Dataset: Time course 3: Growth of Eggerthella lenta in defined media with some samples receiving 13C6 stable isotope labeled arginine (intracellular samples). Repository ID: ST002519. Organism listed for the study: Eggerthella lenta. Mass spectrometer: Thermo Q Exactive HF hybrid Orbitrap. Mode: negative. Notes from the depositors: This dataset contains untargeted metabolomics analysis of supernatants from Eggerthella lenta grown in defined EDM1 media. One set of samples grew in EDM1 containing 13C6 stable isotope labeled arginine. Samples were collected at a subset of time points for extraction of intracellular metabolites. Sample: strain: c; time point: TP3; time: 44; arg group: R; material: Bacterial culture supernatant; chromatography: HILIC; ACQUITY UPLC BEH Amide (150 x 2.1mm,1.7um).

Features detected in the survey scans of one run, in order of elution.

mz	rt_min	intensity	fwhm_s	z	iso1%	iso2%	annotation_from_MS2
132.8679	1.06	6.8e5	4	-	-	-
162.9825	1.06	5.8e5	6	1	3	-
134.8653	1.06	5.5e5	3	-	-	-
128.0354	1.06	5.0e5	3	-	-	-
118.9926	1.06	3.7e5	6	-	-	-
212.0752	1.07	5.6e6	22	1	10	4
241.8992	1.07	1.0e6	5	-	-	-
144.0456	1.07	2.4e5	3	-	-	-
121.0295	1.09	1.1e6	3	1	7	-
214.8802	1.09	1.1e6	4	1	3	29
187.8612	1.09	4.7e5	4	-	-	-
309.1719	1.09	4.4e5	5	1	19	-
189.8582	1.09	2.9e5	4	-	-	-
356.1716	1.09	1.9e5	3	-	-	-
68.9958	1.10	4.4e5	5	-	-	-
242.1764	1.11	1.5e6	2	1	15	-
180.8790	1.11	1.4e6	2	-	-	-
155.8742	1.11	7.3e5	2	-	-	-
157.8722	1.11	3.9e5	2	-	-	-
243.1603	1.11	1.7e5	2	-	-	-
112.9856	1.12	1.0e8	4	1	2	-
265.1481	1.12	1.7e7	2	1	13	4	C12H26O4S [M-H]-
178.8805	1.12	3.3e6	2	-	-	-
91.0038	1.12	2.9e6	34	-	-	-
235.9263	1.12	2.5e6	2	1	6	-
325.1845	1.12	1.8e6	2	1	19	-
339.2001	1.12	1.5e6	2	1	19	-
311.1690	1.12	1.2e6	2	1	20	4
299.9192	1.12	1.1e6	6	1	11	-
128.0353	1.12	8.8e5	7	-	-	-
100.9337	1.12	8.1e5	4	-	-	-
247.8099	1.12	4.6e5	2	-	-	-
297.1531	1.12	4.1e5	2	-	-	-
241.9137	1.12	3.8e5	3	-	-	-
339.8809	1.12	3.3e5	2	-	-	-
367.9066	1.12	3.2e5	5	-	-	-
254.8913	1.12	2.5e5	2	-	-	-
401.8858	1.12	2.3e5	2	-	-	-
130.0510	1.12	2.3e5	9	-	-	-
129.0557	1.12	2.2e5	7	-	-	-
233.9305	1.12	2.1e5	7	-	-	-
288.8837	1.12	1.9e5	2	-	-	-
66.2875	1.12	1.7e5	2	-	-	-
68.9958	1.13	1.6e7	3	1	1	-
226.9786	1.13	3.7e6	5	1	4	-
394.8908	1.13	1.2e6	5	-	-	-
117.0193	1.13	9.2e5	3	-	-	-
396.8913	1.13	5.5e5	2	-	-	-
309.9012	1.13	4.8e5	2	-	-	-
393.8939	1.13	2.6e5	3	-	-	-
398.8864	1.13	2.4e5	2	-	-	-
130.9442	1.13	1.8e5	6	-	-	-
87.0088	1.13	1.7e5	6	-	-	-
243.8993	1.16	7.4e5	9	-	-	-
118.0510	1.16	2.0e5	13	-	-	-
333.8387	1.16	1.8e5	5	-	-	-
61.9883	1.17	2.2e6	3	-	-	-
343.8936	1.17	9.7e5	4	1	5	22
265.8774	1.17	9.7e5	5	1	3	35
116.0353	1.17	7.2e5	9	-	-	-
316.8746	1.17	3.4e5	5	-	-	-
248.9605	1.17	3.3e5	5	-	-	-
210.8842	1.17	2.0e5	6	-	-	-
296.8922	1.17	1.8e5	5	-	-	-
112.9857	1.19	5.5e7	3	-	-	-
292.8964	1.19	2.0e6	4	1	3	23
61.9883	1.20	2.8e6	2	-	-	-
117.0195	1.20	6.0e5	4	-	-	-
187.8611	1.22	8.2e5	8	1	3	57
245.8949	1.22	3.1e5	9	-	-	-
168.8871	1.22	2.6e5	7	-	-	-
140.9861	1.22	1.9e5	4	-	-	-
241.8991	1.23	2.9e6	6	1	2	-
214.8801	1.23	2.5e6	7	1	2	32
207.9187	1.23	4.9e5	6	-	-	-
195.9061	1.23	2.8e5	6	-	-	-
224.9089	1.23	2.6e5	5	-	-	-
239.9037	1.23	2.2e5	6	-	-	-
336.8589	1.24	2.6e5	7	1	11	-
61.9883	1.25	3.2e6	3	-	-	-
116.9286	1.25	1.2e6	8	-	-	-
134.8652	1.25	3.1e5	6	-	-	-
146.9660	1.25	2.2e5	5	-	-	-
240.9110	1.25	2.2e5	5	-	-	-
140.9861	1.25	2.1e5	3	-	-	-
248.9220	1.25	2.1e5	7	1	12	-
121.0295	1.26	5.1e5	2	1	8	-
130.0873	1.26	4.9e5	11	1	7	-
116.0717	1.26	2.2e5	15	1	7	-
173.1183	1.26	2.0e5	3	-	-	-
171.0663	1.26	1.8e5	3	-	-	-
61.9881	1.28	5.4e5	3	-	-	-
243.1603	1.28	3.8e5	2	-	-	-
115.9207	1.28	3.2e5	8	-	-	-
299.9192	1.30	8.5e5	10	1	13	2
116.9285	1.30	5.2e5	9	-	-	-
229.1446	1.30	2.2e5	3	-	-	-
68.9958	1.31	8.5e6	3	1	2	-
112.9856	1.34	1.2e8	5	1	2	-
68.9958	1.34	1.8e7	3	1	1	-
226.9786	1.34	6.6e6	4	1	4	1	C4HF6O4-
394.8908	1.34	3.0e6	3	1	8	12
242.1763	1.34	1.6e6	3	1	13	-	C13H24NO3-
248.9605	1.34	1.6e6	4	1	6	-	C4F6NaO4-
343.8936	1.34	9.0e5	6	1	5	-
393.8937	1.34	2.7e5	3	-	-	-
309.9011	1.34	2.5e5	4	1	11	-
530.8660	1.34	2.2e5	3	-	-	-
392.8959	1.34	1.7e5	3	-	-	-
316.8745	1.35	5.3e5	5	1	8	32
258.9160	1.35	2.8e5	9	-	-	-
326.9035	1.35	2.3e5	6	-	-	-
367.9066	1.35	2.1e5	6	1	10	-
210.8842	1.36	3.2e5	9	-	-	-
212.8818	1.36	2.2e5	8	-	-	-
116.0353	1.37	4.8e5	10	-	-	-
117.0193	1.38	6.3e5	9	-	-	-
128.0353	1.38	6.1e5	7	-	-	-
228.1606	1.38	2.4e5	3	-	-	-
201.1133	1.38	2.4e5	3	-	-	-	C10H17O4-
197.9633	1.38	1.9e5	12	-	-	-
116.0354	1.42	4.9e5	6	-	-	-
115.9207	1.42	3.5e5	68	-	-	-
214.1451	1.43	2.6e5	3	-	-	-
187.0977	1.44	8.2e5	3	1	9	-
61.9883	1.46	1.6e6	7	-	-	-
117.0194	1.46	7.2e5	7	-	-	-
152.9864	1.49	2.0e5	9	-	-	-
61.9883	1.51	1.6e6	5	-	-	-
128.0354	1.52	6.5e5	19	-	-	-	C5H6NO3-
117.0558	1.55	7.6e5	3	1	5	-
132.8679	1.55	6.0e5	40	-	-	-
134.8653	1.55	4.4e5	38	-	-	-
137.0244	1.55	1.9e5	11	1	9	-	C7H5O3-
117.0194	1.56	5.7e5	4	-	-	-
105.9895	1.56	4.3e5	15	-	-	-
116.9286	1.56	3.8e5	6	-	-	-
173.0820	1.57	4.8e5	4	1	8	-
136.8631	1.57	1.8e5	39	-	-	-
186.1137	1.61	1.8e6	4	1	10	-
61.9883	1.61	1.7e6	10	-	-	-
82.9542	1.63	6.9e5	5	-	-	-
116.9286	1.63	3.4e5	15	-	-	-
84.9513	1.64	2.8e5	5	-	-	-
165.0194	1.71	5.3e5	3	1	9	-
128.0356	1.71	4.6e5	7	-	-	-	C5H6NO3-
159.0664	1.71	3.9e5	3	1	9	-
102.9488	1.72	3.5e5	4	-	-	-
197.8899	1.72	1.8e5	36	-	-	-
137.0357	1.76	5.8e5	4	1	7	-	C6H5N2O2-
117.0194	1.81	5.5e5	4	-	-	-
61.9883	1.87	1.9e6	10	-	-	-
91.0038	1.91	2.8e6	7	-	-	-
110.9758	1.94	2.0e5	3	-	-	-
187.8612	1.95	1.2e6	37	-	-	-
189.8582	1.95	7.7e5	37	1	3	16
117.0194	1.95	6.4e5	10	-	-	-
105.9895	1.95	4.4e5	26	-	-	-
116.9286	1.95	3.3e5	11	-	-	-
68.9958	1.96	2.0e5	10	-	-	-
61.9883	1.99	2.0e6	4	-	-	-
110.9758	1.99	2.4e5	4	-	-	-
61.9883	2.01	2.9e6	9	-	-	-
116.0354	2.01	4.6e5	14	-	-	-
116.9286	2.01	3.0e5	17	-	-	-
145.0507	2.03	3.4e5	5	1	8	-	C6H9O4-
61.9883	2.04	7.4e6	8	-	-	-
241.8991	2.07	2.2e7	7	-	-	-
61.9883	2.07	7.8e6	2	-	-	-
243.8993	2.07	5.7e6	7	1	1	40
214.8802	2.07	4.8e6	15	1	2	33
195.9061	2.07	1.9e6	7	1	2	2
240.9023	2.07	6.9e5	8	-	-	-
224.9089	2.07	6.0e5	12	-	-	-
207.9187	2.07	5.3e5	12	-	-	-
168.8871	2.07	4.8e5	13	-	-	-
248.9219	2.07	4.3e5	12	-	-	-
247.8924	2.07	2.9e5	7	1	13	24
212.8848	2.07	2.9e5	16	-	-	-
100.9337	2.07	2.5e5	43	-	-	-
244.8970	2.07	2.3e5	7	-	-	-
213.9168	2.07	2.3e5	8	-	-	-
60.4751	2.07	2.0e5	7	-	-	-
292.8964	2.07	1.9e5	12	-	-	-
149.9128	2.07	1.8e5	7	-	-	-
60.4761	2.07	1.8e5	7	-	-	-
91.0037	2.08	2.9e6	14	-	-	-
239.9038	2.08	1.4e6	7	-	-	-
117.0194	2.08	6.4e5	13	-	-	-
128.0353	2.08	6.3e5	8	-	-	-
146.9660	2.08	5.2e5	33	-	-	-
242.8994	2.08	3.7e5	7	-	-	-
103.9201	2.08	2.8e5	8	-	-	-
116.0353	2.09	4.6e5	7	-	-	-
61.9883	2.14	3.4e6	3	1	0	-
61.9883	2.20	2.3e6	4	-	-	-
117.0194	2.21	5.9e5	12	-	-	-
116.0354	2.21	4.6e5	7	-	-	-
171.0122	2.22	4.9e5	9	1	8	4	C7H7O3S-
89.0245	2.22	2.0e5	3	1	4	-	C3H5O3-
128.0357	2.23	3.6e5	6	-	-	-
61.9883	2.24	1.9e6	6	-	-	-
116.9286	2.31	2.7e5	3	-	-	-
91.0038	2.34	2.5e6	5	-	-	-
68.9958	2.34	2.1e5	15	-	-	-
111.0201	2.36	4.9e6	6	1	4	1
61.9883	2.36	2.3e6	7	-	-	-
91.0038	2.39	2.6e6	14	-	-	-
128.0354	2.39	5.1e5	25	-	-	-
116.0354	2.39	4.1e5	14	-	-	-
116.9286	2.39	3.1e5	7	-	-	-
61.9883	2.43	1.3e6	5	-	-	-
105.9896	2.43	3.0e5	4	-	-	-
116.9286	2.47	2.9e5	7	-	-	-
61.9883	2.48	1.8e6	6	-	-	-
117.0194	2.53	5.9e5	16	-	-	-
68.9958	2.54	2.2e5	20	-	-	-
61.9883	2.63	1.9e6	3	-	-	-
116.0354	2.64	3.5e5	6	-	-	-
128.0356	2.65	3.4e5	6	-	-	-
131.0350	2.67	2.5e5	7	1	5	-
89.0053	2.67	2.5e5	7	-	-	-
61.9884	2.69	2.3e6	3	-	-	-
61.9883	2.72	2.1e6	8	-	-	-
116.0354	2.75	4.2e5	9	-	-	-
104.0211	2.75	2.8e5	5	-	-	-
116.9286	2.75	2.5e5	6	-	-	-
61.9883	2.77	2.2e6	7	-	-	-
135.0107	2.77	5.0e5	11	-	-	-
205.0141	2.82	7.2e5	18	1	2	-
135.0107	2.82	5.1e5	22	1	3	2
204.0177	2.82	5.1e5	18	-	-	-
89.0052	2.82	3.9e5	3	-	-	-
133.0122	2.82	3.9e5	11	-	-	-
112.9857	2.83	2.0e6	96	-	-	-
105.0173	2.83	6.7e5	20	-	-	-
104.0209	2.83	3.3e5	16	-	-	-
116.9286	2.83	2.3e5	3	-	-	-
132.0158	2.83	1.9e5	20	-	-	-
61.9884	2.84	2.0e6	4	-	-	-
133.0122	2.88	3.5e5	11	-	-	-
116.9286	2.89	2.4e5	5	-	-	-
100.9337	2.89	1.8e5	44	-	-	-
116.0354	2.94	3.8e5	9	-	-	-	C4H6NO3-
117.0194	2.96	5.6e5	15	-	-	-
61.9883	2.99	1.9e6	5	-	-	-
61.9883	3.02	1.7e6	6	-	-	-
117.0194	3.08	5.5e5	5	-	-	-
91.0038	3.11	2.5e6	8	-	-	-
117.0194	3.12	5.3e5	5	-	-	-
61.9883	3.13	2.0e6	7	-	-	-
91.0038	3.25	2.7e6	10	-	-	-
128.0354	3.25	4.7e5	23	-	-	-
105.9895	3.25	4.6e5	58	-	-	-
100.9337	3.25	1.7e5	19	-	-	-
91.0038	3.30	2.3e6	3	-	-	-
61.9883	3.30	1.6e6	4	-	-	-
117.0194	3.35	6.0e5	15	-	-	-
116.0354	3.35	4.2e5	16	-	-	-	C4H6NO3-
181.0719	3.36	2.7e5	6	1	9	-
91.0038	3.45	2.6e6	10	-	-	-
61.9883	3.45	1.9e6	5	-	-	-
116.9286	3.45	2.7e5	27	-	-	-
91.0038	3.47	2.3e6	5	-	-	-
61.9883	3.51	1.8e6	8	-	-	-
128.0356	3.59	2.2e5	7	-	-	-
89.0245	3.61	1.9e5	4	-	-	-
61.9883	3.63	1.8e6	5	-	-	-
116.0354	3.63	3.3e5	8	-	-	-
100.9337	3.63	1.7e5	13	-	-	-
117.0194	3.75	2.9e6	10	1	5	1
91.0038	3.75	2.7e6	7	-	-	-
61.9883	3.75	1.8e6	10	-	-	-
257.8194	3.75	2.2e5	45	-	-	-
255.8224	3.75	2.1e5	57	-	-	-
61.9883	3.79	1.5e6	4	-	-	-
91.0038	3.80	2.6e6	9	-	-	-
116.0354	3.80	3.6e5	7	-	-	-	C4H6NO3-
116.9286	3.83	2.6e5	11	-	-	-
68.9958	3.83	2.2e5	27	-	-	-
61.9883	3.87	1.8e6	4	-	-	-
100.9337	3.88	1.9e5	11	-	-	-
128.0357	3.90	2.3e5	4	-	-	-
61.9883	3.97	1.6e6	5	-	-	-
89.0245	3.97	8.8e5	41	-	-	-
115.9208	3.97	3.9e5	111	-	-	-
116.0354	3.97	3.6e5	7	-	-	-	C4H6NO3-
116.9286	3.97	2.4e5	10	-	-	-
100.9337	3.98	2.0e5	20	-	-	-
91.0038	4.01	2.7e6	10	-	-	-
61.9883	4.01	1.6e6	4	-	-	-
112.9857	4.06	2.5e6	20	1	2	-
68.9958	4.06	3.4e5	14	-	-	-
61.9883	4.07	1.6e6	4	-	-	-
140.9863	4.08	1.9e5	11	-	-	-
61.9883	4.13	1.3e6	5	-	-	-
91.0038	4.21	2.8e6	17	-	-	-
61.9883	4.21	1.9e6	4	-	-	-
235.9263	4.21	8.2e5	183	-	-	-
128.0354	4.21	5.4e5	20	-	-	-
116.0354	4.21	4.2e5	14	-	-	-	C4H6NO3-
116.9286	4.22	2.2e5	8	-	-	-
112.9857	4.26	2.0e6	10	-	-	-
116.9286	4.26	2.2e5	7	-	-	-
61.9883	4.32	1.8e6	3	-	-	-
61.9883	4.36	2.0e6	4	-	-	-
117.0194	4.36	6.3e5	13	-	-	-
105.9895	4.38	5.8e5	109	-	-	-
116.0354	4.38	4.1e5	9	-	-	-
61.9883	4.39	2.1e6	7	-	-	-
61.9883	4.43	1.8e6	3	-	-	-
112.9857	4.45	1.8e6	52	-	-	-
117.0194	4.45	5.8e5	4	-	-	-
116.9286	4.45	2.1e5	11	-	-	-
91.0038	4.48	2.7e6	11	-	-	-
61.9883	4.49	2.0e6	3	-	-	-
89.0245	4.54	3.3e5	18	-	-	-
102.9489	4.58	2.5e5	16	-	-	-
61.9884	4.59	2.0e6	6	-	-	-
116.9286	4.60	1.9e5	4	-	-	-
91.0038	4.63	2.9e6	6	-	-	-
61.9883	4.63	2.2e6	5	-	-	-
239.9037	4.63	1.7e5	58	-	-	-
214.8802	4.64	3.0e6	86	1	3	31
241.8992	4.64	2.1e6	52	1	2	32
116.0354	4.64	4.4e5	16	-	-	-	C4H6NO3-
224.9090	4.64	3.7e5	78	-	-	-
168.8871	4.64	3.0e5	75	-	-	-
245.8950	4.64	2.7e5	51	-	-	-
195.9061	4.64	1.9e5	44	-	-	-
212.8849	4.64	1.9e5	84	-	-	-
240.9023	4.64	1.8e5	47	-	-	-
102.9488	4.69	2.7e5	67	-	-	-
91.0038	4.70	2.3e6	4	-	-	-
116.9286	4.70	2.2e5	11	-	-	-
61.9883	4.75	2.1e6	7	-	-	-
61.9883	4.81	1.8e6	4	-	-	-
116.9286	4.82	2.2e5	4	-	-	-
189.9317	4.84	2.1e5	80	-	-	-
116.0354	4.85	4.9e5	9	-	-	-	C4H6NO3-
89.0245	4.87	2.2e5	7	-	-	-
61.9883	4.94	2.0e6	5	-	-	-
117.0194	4.97	6.6e5	17	-	-	-
116.0354	4.97	5.0e5	4	-	-	-	C4H6NO3-
117.0194	5.06	6.7e5	6	-	-	-
116.0354	5.06	5.0e5	9	-	-	-	C4H6NO3-
116.9286	5.06	2.0e5	16	-	-	-
91.0038	5.17	2.7e6	4	-	-	-
89.0245	5.22	1.8e5	5	-	-	-
197.8899	5.26	3.1e5	107	-	-	-
91.0038	5.29	3.0e6	17	-	-	-
61.9883	5.29	1.9e6	10	-	-	-
116.9286	5.33	1.9e5	12	-	-	-
128.0354	5.37	8.1e5	112	-	-	-	C5H6NO3-
112.9857	5.38	1.2e6	20	-	-	-
116.0354	5.38	6.2e5	8	-	-	-	C4H6NO3-
116.9286	5.38	1.9e5	10	-	-	-
61.9883	5.40	1.9e6	7	-	-	-
116.0354	5.47	5.7e5	12	-	-	-	C4H6NO3-
105.9895	5.48	3.1e5	31	-	-	-
91.0037	5.53	2.8e6	3	-	-	-
61.9883	5.63	2.0e6	8	-	-	-
116.9286	5.65	1.8e5	12	-	-	-
61.9883	5.69	2.0e6	7	-	-	-
116.0354	5.74	6.1e5	15	-	-	-	C4H6NO3-
116.9286	5.74	2.0e5	13	-	-	-
220.1014	5.77	5.1e5	4	1	9	4	C9H18NO3S-
61.9883	5.78	2.2e6	6	-	-	-
61.9883	5.89	2.0e6	3	-	-	-
91.0038	5.93	2.9e6	8	-	-	-
61.9883	5.95	1.7e6	3	-	-	-
91.0038	5.97	2.5e6	3	-	-	-
91.0037	6.00	2.7e6	5	-	-	-
61.9883	6.04	1.8e6	5	-	-	-
61.9883	6.08	2.1e6	4	-	-	-
116.9286	6.09	1.8e5	16	-	-	-
91.0037	6.11	2.9e6	10	-	-	-
61.9883	6.11	2.1e6	6	-	-	-
141.8681	6.15	2.6e5	98	-	-	-
61.9883	6.22	2.4e6	6	-	-	-
112.9857	6.22	1.2e6	49	-	-	-
146.9660	6.22	1.1e6	117	-	-	-
116.0354	6.24	5.8e5	17	-	-	-	C4H6NO3-
91.0038	6.36	2.9e6	18	-	-	-
61.9883	6.36	2.0e6	8	-	-	-
61.9883	6.46	2.0e6	13	-	-	-
112.9857	6.46	1.0e6	8	-	-	-
180.8997	6.46	2.5e5	83	-	-	-
214.8802	6.47	1.2e6	21	1	3	32
132.8679	6.53	1.0e6	108	-	-	-
136.8631	6.53	2.9e5	111	-	-	-
134.8653	6.55	8.5e5	70	-	-	-
187.8612	6.56	4.8e6	21	1	3	61
116.0354	6.56	7.0e5	11	-	-	-	C4H6NO3-
191.8552	6.56	4.5e5	21	-	-	-
141.8681	6.56	4.3e5	19	-	-	-
170.8709	6.56	3.5e5	34	-	-	-
185.8658	6.56	3.0e5	21	-	-	-
143.8652	6.56	2.4e5	22	-	-	-
172.8679	6.56	2.3e5	33	-	-	-
